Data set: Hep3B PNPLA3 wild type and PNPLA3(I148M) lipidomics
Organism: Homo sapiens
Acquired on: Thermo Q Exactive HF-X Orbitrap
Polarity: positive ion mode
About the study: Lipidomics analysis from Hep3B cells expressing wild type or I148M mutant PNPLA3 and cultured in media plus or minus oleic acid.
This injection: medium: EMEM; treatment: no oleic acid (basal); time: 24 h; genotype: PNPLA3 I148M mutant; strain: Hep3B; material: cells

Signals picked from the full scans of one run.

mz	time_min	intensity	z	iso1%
831.740	20.25	3.4e6	-	-
205.936	20.25	2.1e6	-	-
205.940	20.25	2.0e6	-	-
302.794	20.25	1.8e6	-	-
1606.409	20.26	5.3e6	1	94
815.894	20.26	5.0e6	-	-
816.884	20.26	2.8e6	-	-
790.200	20.26	2.6e6	-	-
803.356	20.26	2.5e6	-	-
205.690	20.26	2.2e6	-	-
878.778	20.28	6.2e6	1	82
910.785	20.28	5.8e6	1	55
853.770	20.28	2.2e6	-	-
495.441	20.29	2.1e6	-	-
1684.461	20.31	3.2e6	1	113
218.692	20.31	1.4e6	-	-
882.397	20.32	2.5e6	-	-
867.272	20.32	2.3e6	-	-
218.698	20.32	1.5e6	-	-
1782.555	20.32	1.4e6	-	-
964.832	20.34	7.1e6	1	52
985.882	20.34	2.7e6	-	-
1710.481	20.34	2.4e6	1	128
929.758	20.34	2.1e6	-	-
212.445	20.34	1.0e6	-	-
930.809	20.35	5.6e6	-	-
869.699	20.35	5.6e6	1	66
702.651	20.35	2.1e6	-	-
313.321	20.35	2.0e6	-	-
384.326	20.35	1.3e6	-	-
584.473	20.35	1.1e6	-	-
1667.508	20.37	2.8e6	1	134
903.741	20.37	1.5e6	-	-
1736.494	20.37	1.4e6	1	121
747.663	20.37	1.2e6	-	-
1005.857	20.37	1.1e6	-	-
246.101	20.37	8.8e5	-	-
1002.849	20.38	6.3e6	-	-
1642.495	20.38	2.5e6	-	-
658.510	20.38	1.5e6	-	-
760.583	20.38	1.3e6	-	-
1757.551	20.40	4.2e6	1	119
921.729	20.40	3.5e6	1	86
627.534	20.40	3.2e6	-	-
1783.567	20.40	2.5e6	1	125
816.712	20.40	1.9e6	-	-
892.951	20.40	1.5e6	-	-
956.826	20.41	5.0e6	1	56
895.716	20.41	3.8e6	1	60
931.814	20.41	3.2e6	-	-
883.775	20.41	2.6e6	-	-
565.518	20.41	2.0e6	-	-
724.604	20.41	1.9e6	-	-
835.756	20.41	1.2e6	-	-
990.850	20.41	1.2e6	-	-
663.641	20.41	9.4e5	-	-
699.603	20.43	3.2e6	-	-
614.483	20.43	2.3e6	-	-
1054.880	20.43	2.0e6	1	87
666.658	20.43	1.9e6	-	-
857.758	20.43	1.8e6	-	-
526.431	20.43	1.5e6	-	-
1751.514	20.43	1.5e6	-	-
639.582	20.43	1.0e6	-	-
669.625	20.43	9.3e5	-	-
1745.552	20.44	5.8e6	1	123
1693.523	20.44	4.2e6	1	125
944.826	20.44	3.6e6	-	-
369.351	20.44	2.2e6	-	-
683.657	20.44	1.9e6	-	-
1724.493	20.44	1.5e6	-	-
1699.481	20.44	1.1e6	-	-
702.537	20.44	9.8e5	-	-
883.715	20.46	6.0e6	1	51
1028.863	20.46	5.2e6	1	84
855.430	20.46	2.9e6	-	-
870.234	20.46	2.7e6	-	-
1712.492	20.46	2.3e6	1	149
617.550	20.46	1.2e6	-	-
352.245	20.46	1.0e6	-	-
732.549	20.46	9.6e5	-	-
496.421	20.46	9.3e5	-	-
215.944	20.46	8.4e5	-	-
591.534	20.47	3.7e6	1	43
974.912	20.47	1.3e6	-	-
215.698	20.47	1.2e6	-	-
215.692	20.47	1.2e6	-	-
863.245	20.47	1.1e6	-	-
204.098	20.47	7.8e5	-	-
1686.475	20.49	3.4e6	1	113
843.884	20.49	3.4e6	-	-
668.616	20.49	1.9e6	-	-
1796.572	20.49	1.4e6	-	-
605.547	20.49	1.4e6	-	-
209.194	20.49	1.2e6	-	-
302.789	20.49	1.1e6	-	-
217.104	20.49	1.1e6	-	-
209.188	20.49	1.0e6	-	-
726.690	20.49	7.5e5	-	-
857.699	20.50	6.0e6	1	49
1660.457	20.50	3.6e6	1	128
1769.555	20.50	2.0e6	1	98
837.698	20.50	1.9e6	-	-
955.773	20.50	1.1e6	-	-
701.583	20.50	1.0e6	-	-
313.143	20.50	8.0e5	-	-
1744.544	20.52	3.3e6	-	-
829.746	20.52	3.0e6	-	-
830.732	20.52	1.9e6	-	-
844.904	20.52	1.7e6	-	-
524.475	20.52	1.1e6	-	-
1603.475	20.53	4.9e6	1	72
565.518	20.53	4.7e6	1	37
831.684	20.53	2.8e6	1	60
867.785	20.53	2.8e6	-	-
570.457	20.53	1.7e6	-	-
964.911	20.53	1.2e6	-	-
535.472	20.53	8.2e5	-	-
745.656	20.54	5.5e6	-	-
929.759	20.54	4.9e6	1	53
905.757	20.54	4.0e6	-	-
1772.573	20.54	3.4e6	1	71
666.601	20.54	1.8e6	-	-
921.731	20.54	1.5e6	-	-
946.735	20.54	1.2e6	-	-
600.468	20.54	1.0e6	-	-
983.804	20.56	4.2e6	1	72
1006.864	20.56	2.7e6	1	43
999.778	20.56	1.8e6	-	-
1797.583	20.56	1.8e6	1	132
723.601	20.57	3.8e6	-	-
1887.633	20.57	3.3e6	1	131
935.805	20.57	2.5e6	1	84
679.567	20.57	2.3e6	-	-
725.688	20.57	1.5e6	-	-
1823.597	20.57	1.3e6	-	-
238.461	20.57	7.0e5	-	-
973.762	20.59	6.8e6	1	59
994.879	20.59	2.5e6	1	88
663.454	20.59	2.0e6	-	-
759.673	20.59	1.9e6	-	-
944.287	20.59	1.8e6	-	-
961.494	20.59	1.7e6	-	-
238.204	20.59	1.1e6	-	-
246.101	20.59	8.8e5	-	-
540.447	20.59	8.1e5	-	-
717.614	20.59	7.9e5	-	-
238.455	20.59	7.8e5	-	-
653.550	20.60	6.2e6	1	39
982.842	20.60	6.2e6	-	-
1861.616	20.60	3.0e6	1	157
729.658	20.60	2.2e6	1	46
684.612	20.60	2.2e6	-	-
963.906	20.60	1.8e6	-	-
565.566	20.60	1.0e6	-	-
452.394	20.60	9.0e5	-	-
394.353	20.60	7.8e5	-	-
947.746	20.62	6.1e6	1	65
1004.862	20.62	5.8e6	1	96
968.861	20.62	2.3e6	1	56
1835.603	20.62	2.2e6	1	137
419.315	20.62	1.5e6	-	-
282.279	20.63	1.3e6	-	-
663.640	20.63	1.3e6	-	-
1574.390	20.65	6.0e6	-	-
1811.601	20.65	5.8e6	1	103
924.749	20.65	3.5e6	-	-
943.842	20.65	2.7e6	-	-
897.731	20.66	4.9e6	1	52
1767.543	20.66	4.5e6	-	-
917.830	20.68	5.6e6	1	89
884.446	20.68	5.2e6	1	59
869.254	20.68	4.8e6	-	-
870.247	20.68	3.1e6	-	-
1740.522	20.69	6.6e6	1	98
219.196	20.69	4.0e6	-	-
219.202	20.69	3.5e6	-	-
219.447	20.69	2.3e6	-	-
1715.508	20.71	5.3e6	-	-
1733.554	20.71	2.7e6	-	-
302.793	20.72	2.4e6	-	-
214.448	20.74	5.1e6	-	-
212.949	20.74	2.8e6	-	-
850.344	20.74	2.2e6	-	-
833.762	20.74	2.2e6	-	-
214.446	20.75	6.9e6	-	-
844.562	20.75	5.8e6	-	-
859.107	20.75	5.3e6	-	-
871.714	20.75	5.0e6	1	40
1688.499	20.75	4.6e6	-	-
212.692	20.75	4.5e6	-	-
212.698	20.75	4.1e6	-	-
851.245	20.75	4.0e6	-	-
206.188	20.77	2.8e6	-	-
212.943	20.77	1.9e6	-	-
817.886	20.78	5.5e6	-	-
206.194	20.78	2.7e6	-	-
606.552	20.78	2.6e6	-	-
818.878	20.80	2.8e6	-	-
992.865	20.80	2.3e6	-	-
